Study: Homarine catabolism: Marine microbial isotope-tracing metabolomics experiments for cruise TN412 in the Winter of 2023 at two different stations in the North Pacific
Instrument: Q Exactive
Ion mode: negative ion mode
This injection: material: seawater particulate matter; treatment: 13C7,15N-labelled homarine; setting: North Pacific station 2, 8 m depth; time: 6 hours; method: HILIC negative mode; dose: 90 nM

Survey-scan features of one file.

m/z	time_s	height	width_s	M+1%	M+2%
105.045	351	9.9e5	18	-	-
134.035	351	9.8e5	18	-	-
131.035	351	9.7e5	19	-	-
118.040	351	8.4e5	23	-	-
148.051	351	8.3e5	28	-	-
124.051	351	7.9e5	19	-	-
157.051	351	6.3e5	30	-	-
175.062	351	4.7e5	28	-	-
122.966	352	8.8e5	34	-	-
100.984	352	6.4e5	55	-	-
61.987	359	3.2e6	5	-	-
106.040	363	1.8e7	28	5	1
109.040	363	2.9e6	28	5	-
91.029	363	2.5e6	28	-	-
132.056	363	2.0e6	31	6	-
65.013	363	2.0e6	28	3	-
82.040	363	1.9e6	28	4	-
120.056	363	1.4e6	18	-	-
145.051	363	1.3e6	18	-	-
68.013	363	1.1e6	19	-	-
81.045	363	1.1e6	5	-	-
130.040	363	8.9e5	28	-	-
136.051	363	8.8e5	25	-	-
163.062	363	8.7e5	28	5	-
105.045	363	8.2e5	11	-	-
66.009	363	8.0e5	7	-	-
82.029	363	7.9e5	16	-	-
123.055	363	7.8e5	18	7	-
110.035	363	7.2e5	19	-	-
147.067	363	6.8e5	28	-	-
122.035	363	6.7e5	18	-	-
111.055	363	6.5e5	18	-	-
150.066	363	6.5e5	28	-	-
171.067	363	5.5e5	31	-	-
65.997	363	4.7e5	11	-	-
61.987	364	3.0e6	8	-	-
81.045	365	8.3e5	5	-	-
123.055	370	5.4e5	22	-	-
120.056	371	1.0e6	10	-	-
81.045	371	9.3e5	4	-	-
105.045	371	7.9e5	12	-	-
159.067	371	5.2e5	28	-	-
81.045	374	7.2e5	28	-	-
61.987	375	3.1e6	7	-	-
122.966	377	5.0e5	79	-	-
61.987	380	3.0e6	115	-	-
61.017	380	5.2e5	6	-	-
120.056	384	7.0e5	15	-	-
130.040	398	4.7e5	21	-	-
91.029	405	9.7e5	5	-	-
91.029	408	1.2e6	14	-	-
166.054	445	1.9e6	515	-	-
91.029	448	1.5e6	19	-	-
120.056	451	7.0e5	22	8	5
132.056	460	1.3e6	29	-	-
91.029	463	1.2e6	8	-	-
107.035	478	8.0e6	4	4	-
121.051	478	2.6e6	4	4	-
91.029	478	2.0e6	4	-	-
82.040	478	1.8e6	4	-	-
145.051	478	1.7e6	4	10	-
133.051	478	1.5e6	4	-	-
118.040	478	1.5e6	4	-	-
131.035	478	1.5e6	4	-	-
134.035	478	1.3e6	4	-	-
171.067	478	1.3e6	4	9	-
148.051	478	1.3e6	4	-	-
130.040	478	1.2e6	4	7	-
157.051	478	1.1e6	4	-	-
163.062	478	1.0e6	4	9	-
147.067	478	9.6e5	4	-	-
105.045	478	9.5e5	4	-	-
136.051	478	9.2e5	4	-	-
175.062	478	8.3e5	4	-	-
66.008	478	7.5e5	4	-	-
90.009	478	7.4e5	4	-	-
135.067	478	6.5e5	4	-	-
173.082	478	6.1e5	4	-	-
90.970	478	5.8e5	4	-	-
146.071	478	5.6e5	4	-	-
162.066	478	5.6e5	4	-	-
200.094	478	5.4e5	5	-	-
100.984	478	5.2e5	176	-	-
189.078	478	5.0e5	4	-	-
108.019	478	4.7e5	4	-	-
91.029	482	8.4e5	5	-	-
106.040	486	1.7e7	5	5	2
107.035	486	7.2e6	4	4	-
132.056	486	3.4e6	4	8	2
109.040	486	3.3e6	4	5	-
121.051	486	2.2e6	4	-	-
91.029	486	2.1e6	4	5	-
145.051	486	2.0e6	4	5	5
118.040	486	1.5e6	4	8	-
133.051	486	1.5e6	4	-	-
120.056	486	1.4e6	5	-	-
131.035	486	1.4e6	4	-	-
65.013	486	1.3e6	5	-	-
171.067	486	1.2e6	4	-	-
134.035	486	1.2e6	4	4	-
148.051	486	1.1e6	4	-	-
105.045	486	1.1e6	5	-	-
163.062	486	1.0e6	4	-	-
157.051	486	1.0e6	4	16	-
122.035	486	1.0e6	4	-	-
147.067	486	9.1e5	4	-	-
68.013	486	8.7e5	5	-	-
66.009	486	8.4e5	4	-	-
175.062	486	8.3e5	4	-	-
159.067	486	8.3e5	4	-	-
123.055	486	7.1e5	5	-	-
90.009	486	7.0e5	4	-	-
186.078	486	6.9e5	4	-	-
162.066	486	6.2e5	4	-	-
124.051	486	6.1e5	4	-	-
150.066	486	6.0e5	5	-	-
82.029	486	6.0e5	49	-	-
189.078	486	5.8e5	4	-	-
135.067	486	5.8e5	4	-	-
146.071	486	5.2e5	4	-	-
173.083	486	5.1e5	4	-	-
200.094	486	4.9e5	4	-	-
172.062	486	4.9e5	4	-	-
177.078	486	4.8e5	4	-	-
128.034	491	1.7e6	25	7	-
109.040	491	1.4e6	12	-	-
124.990	496	4.6e6	17	2	4
61.987	499	2.8e6	7	-	-
61.017	501	5.1e5	15	-	-
76.969	516	5.6e5	28	-	-
75.008	526	7.1e5	8	-	-
76.969	528	5.3e5	96	-	-
94.979	542	3.8e6	391	-	-
107.035	549	4.3e6	4	4	-
132.056	549	2.5e6	7	8	-
91.029	549	1.7e6	20	-	-
121.051	549	1.4e6	4	-	-
145.051	549	1.3e6	5	-	-
120.056	549	1.1e6	26	-	-
118.040	549	9.5e5	4	-	-
131.035	549	9.3e5	22	-	-
133.051	549	9.2e5	4	-	-
105.045	549	8.6e5	32	-	-
148.051	549	8.4e5	6	-	-
130.040	549	8.3e5	25	-	-
134.035	549	7.9e5	4	-	-
157.051	549	7.8e5	4	-	-
163.062	549	7.2e5	7	-	-
171.067	549	6.9e5	15	-	-
107.043	549	6.3e5	26	-	-
147.067	549	6.2e5	4	-	-
122.035	549	5.9e5	8	-	-
123.055	549	5.8e5	31	-	-
159.067	549	5.8e5	9	-	-
175.062	549	5.3e5	4	-	-
150.066	549	5.0e5	21	-	-
90.970	554	6.1e5	5	-	-
61.996	554	5.1e5	94	-	-
182.824	558	1.8e6	29	-	-
61.995	559	6.0e6	620	-	-
62.996	559	4.4e6	620	-	-
180.826	559	9.5e5	28	-	-
142.916	561	3.7e6	23	2	-
155.001	561	6.5e5	10	-	-
80.916	562	4.8e7	19	-	-
78.918	562	4.0e7	19	-	-
140.918	562	3.4e6	23	-	-
184.822	562	9.6e5	27	-	-
266.734	563	9.0e5	15	11	-
260.741	563	7.5e5	15	21	-
262.739	564	2.1e6	15	15	108
109.040	567	2.2e6	8	5	-
68.013	567	7.9e5	7	-	-
82.029	567	7.5e5	7	-	-
91.029	568	1.6e6	22	7	-
65.013	568	1.3e6	9	-	-
82.040	568	8.5e5	8	-	-
136.051	568	6.8e5	9	-	-
61.017	569	5.8e5	7	-	-
61.987	575	1.2e6	5	-	-
81.045	582	4.9e5	39	-	-
80.964	582	4.9e5	122	-	-
61.987	584	1.6e6	9	-	-
74.993	585	7.4e5	68	-	-
74.993	590	7.7e5	33	-	-
120.056	600	6.0e5	37	-	-
289.070	607	5.7e5	12	11	30
91.029	611	9.1e5	12	-	-
157.907	611	7.6e5	25	14	31
155.910	612	1.0e6	26	-	-
155.001	615	1.1e6	17	-	-
244.083	616	1.2e6	11	11	-
131.889	617	6.8e5	5	-	-
131.889	622	7.1e5	7	-	-
80.916	622	4.7e5	15	-	-
91.029	623	5.7e5	4	-	-
129.892	623	7.4e5	30	-	-
131.889	629	7.1e5	4	-	-
61.987	630	2.1e6	24	-	-
131.889	632	7.8e5	16	-	-
61.987	634	2.1e6	5	-	-
91.029	639	6.5e5	8	-	-
120.056	639	5.4e5	19	-	-
92.927	641	2.6e6	71	-	-
94.924	641	1.9e6	70	-	-
162.838	641	6.6e5	4	-	-
160.841	641	6.6e5	4	-	-
129.892	644	6.6e5	11	-	-
289.070	647	1.3e6	13	-	-
91.029	647	5.1e5	25	-	-
154.017	651	6.1e5	13	-	-
131.889	654	5.9e5	6	-	-
109.040	655	5.7e5	22	-	-
245.043	659	8.2e5	8	6	-
135.029	660	7.2e5	10	5	-
129.892	669	6.4e5	19	-	-
70.945	670	1.5e6	22	-	-
72.942	670	1.3e6	22	-	-
61.987	672	5.3e6	38	-	-
110.925	675	9.0e5	47	12	77
130.888	676	9.8e6	65	11	41
128.891	676	8.4e6	65	13	-
96.969	676	4.8e6	51	1	42
134.883	676	6.5e5	19	7	-
155.910	677	8.0e5	5	14	84
91.029	679	6.7e5	6	-	-
129.018	684	5.0e5	6	-	-
124.006	689	2.8e6	11	2	5
98.966	689	5.4e5	27	-	-
96.969	693	1.1e6	7	-	-
128.031	693	8.4e5	11	-	-
61.017	696	5.0e5	8	-	-
61.987	699	2.7e6	24	-	-
96.969	700	8.5e5	32	-	-
91.029	701	9.8e5	5	-	-
208.934	701	5.4e5	11	-	-
94.979	703	1.2e7	18	-	-
172.957	703	1.6e6	11	-	-
76.969	703	1.5e6	19	-	-
115.003	703	1.2e6	11	-	-
154.946	703	6.8e5	12	-	-
91.029	704	1.1e6	5	-	-
95.979	704	6.6e5	16	-	-
90.970	707	9.3e5	37	-	-
91.029	710	1.4e6	6	-	-
105.045	710	6.1e5	45	-	-
130.040	710	5.6e5	29	-	-
267.072	711	2.8e6	10	10	2
91.029	717	1.1e6	10	-	-
61.017	719	6.3e5	5	-	-
121.028	728	5.6e5	14	-	-
165.019	729	1.2e6	16	-	-
118.040	735	5.3e5	44	-	-
91.029	738	1.4e6	26	-	-
136.051	750	7.8e5	56	-	-
105.045	751	9.0e5	18	-	-
90.009	751	6.1e5	38	-	-
81.045	752	5.9e5	49	-	-
123.055	752	4.8e5	42	11	-
76.987	752	4.8e5	5	-	-
146.045	755	5.3e6	9	6	-
151.062	755	7.3e5	10	-	-
102.055	755	7.1e5	6	6	-
152.059	755	5.6e5	8	-	-
128.034	756	6.7e5	10	-	-
61.987	761	1.9e6	9	-	-
61.017	761	6.6e5	6	-	-
90.970	763	1.0e6	50	-	-
317.055	764	2.4e6	12	11	-
82.040	764	7.9e5	65	-	-
120.056	770	8.7e5	59	-	-
105.045	770	8.6e5	20	-	-
123.055	770	5.1e5	19	-	-
121.051	771	7.2e5	58	-	-
80.964	777	5.7e5	101	-	-
61.987	780	1.8e6	15	-	-
136.051	787	7.9e5	39	-	-
82.040	787	6.9e5	13	-	-
122.035	787	6.7e5	64	-	-
118.040	788	6.7e5	48	8	-
131.035	789	9.1e5	101	-	-
130.040	789	7.3e5	54	-	-
90.009	789	6.5e5	24	-	-
61.016	793	5.5e5	5	-	-
117.018	796	8.5e5	9	-	-
90.970	799	1.1e6	28	-	-
82.040	808	6.5e5	16	-	-
81.045	810	6.8e5	48	-	-
93.008	818	5.1e5	85	-	-
106.040	825	1.4e7	86	-	-
107.035	825	3.4e6	72	-	-
109.040	825	3.4e6	85	6	-
91.029	825	2.4e6	86	-	-
132.056	825	2.1e6	86	-	-
68.013	825	1.4e6	48	-	-
145.051	825	1.3e6	64	-	-
105.045	825	1.2e6	47	-	-
136.051	825	1.1e6	37	-	-
120.056	825	1.1e6	50	-	-
148.051	825	1.1e6	71	-	-
134.035	825	9.4e5	64	-	-
82.040	825	9.1e5	19	-	-
122.035	825	9.0e5	22	-	-
121.051	825	8.9e5	50	-	-
82.029	825	8.8e5	78	-	-
130.040	825	8.6e5	32	-	-
118.040	825	8.4e5	32	-	-
163.062	825	8.2e5	71	-	-
66.009	825	7.8e5	47	-	-
133.051	825	7.1e5	87	-	-
171.067	825	7.0e5	71	-	-
159.067	825	6.4e5	71	11	-
157.051	825	6.2e5	72	-	-
65.997	825	5.7e5	47	-	-
110.035	825	5.6e5	48	-	-
124.051	825	5.4e5	85	-	-
108.019	825	5.2e5	47	-	-
111.055	825	5.0e5	48	-	-
175.062	825	4.7e5	64	-	-
156.012	827	4.7e6	822	-	-
80.964	827	6.4e5	67	-	-
65.013	829	1.9e6	85	-	-
61.987	829	1.5e6	9	-	-
81.045	829	7.6e5	21	-	-
90.009	829	7.6e5	18	-	-
107.043	829	6.9e5	101	-	-
123.055	829	6.2e5	47	8	-
150.066	829	5.9e5	78	-	-
165.019	834	5.0e5	9	10	-
61.987	836	1.5e6	34	-	-
133.013	836	6.4e5	10	7	-
90.970	837	1.2e6	90	-	-
91.029	858	1.1e6	16	-	-
61.017	862	5.0e5	9	-	-
74.993	864	2.3e6	216	-	-
91.029	872	1.0e6	6	-	-
105.045	872	4.8e5	25	-	-
132.983	876	5.4e5	120	-	-
61.995	894	6.7e6	228	-	-
61.017	894	6.8e5	5	-	-
212.075	895	3.3e7	822	-	-
96.712	896	8.6e5	4	-	-
314.864	897	7.9e6	18	16	-
216.909	897	2.5e6	24	-	-
195.926	897	2.0e6	18	-	-
176.916	897	1.8e6	14	-	-
96.959	898	1.0e9	18	0	5
194.927	898	1.4e8	18	0	10
330.842	898	1.9e6	15	-	-
292.895	898	1.2e6	9	-	-
97.958	899	8.6e6	17	-	-
213.078	899	4.1e6	728	-	-
412.832	899	8.2e5	11	-	-
100.959	899	5.2e5	6	-	-
79.956	899	4.8e6	16	-	-
316.861	899	2.2e6	17	-	-
96.908	900	2.2e6	12	-	-
96.941	900	1.8e6	14	-	-
174.937	901	5.4e5	24	-	-
176.997	902	2.4e6	5	-	-
131.035	903	7.6e5	10	-	-
90.009	903	7.1e5	4	-	-
124.051	903	4.9e5	5	-	-
97.206	904	9.0e5	15	-	-
96.712	904	8.9e5	9	-	-
216.897	906	2.0e6	27	-	-
97.010	906	1.1e6	15	-	-
82.029	906	6.5e5	9	-	-
65.997	906	6.1e5	8	-	-
214.070	908	1.5e6	822	-	-
61.996	910	7.4e5	34	-	-
232.874	910	5.3e5	23	-	-
152.917	914	8.0e5	32	-	-
61.001	915	6.5e5	44	-	-
118.941	916	1.0e6	21	-	-
62.996	917	4.9e6	823	-	-
136.939	917	2.9e6	34	18	-
61.987	917	1.5e6	49	-	-
90.009	917	7.1e5	17	-	-
118.040	917	6.6e5	18	-	-
159.067	917	5.7e5	19	-	-
106.040	918	9.8e6	8	6	-
107.035	918	3.3e6	8	-	-
109.040	918	2.6e6	9	6	-
91.029	918	2.0e6	16	-	-
132.056	918	1.5e6	42	-	-
65.013	918	1.4e6	10	-	-
145.051	918	1.1e6	8	-	-
131.035	918	9.7e5	7	-	-
105.045	918	9.4e5	16	-	-
82.029	918	8.2e5	10	-	-
136.051	918	7.9e5	10	-	-
122.035	918	7.7e5	17	-	-
134.035	918	7.6e5	7	-	-
66.009	918	7.5e5	10	-	-
130.040	918	6.7e5	11	-	-
82.040	918	6.5e5	14	-	-
121.051	918	6.5e5	18	-	-
81.045	918	6.0e5	13	-	-
157.051	918	5.8e5	17	-	-
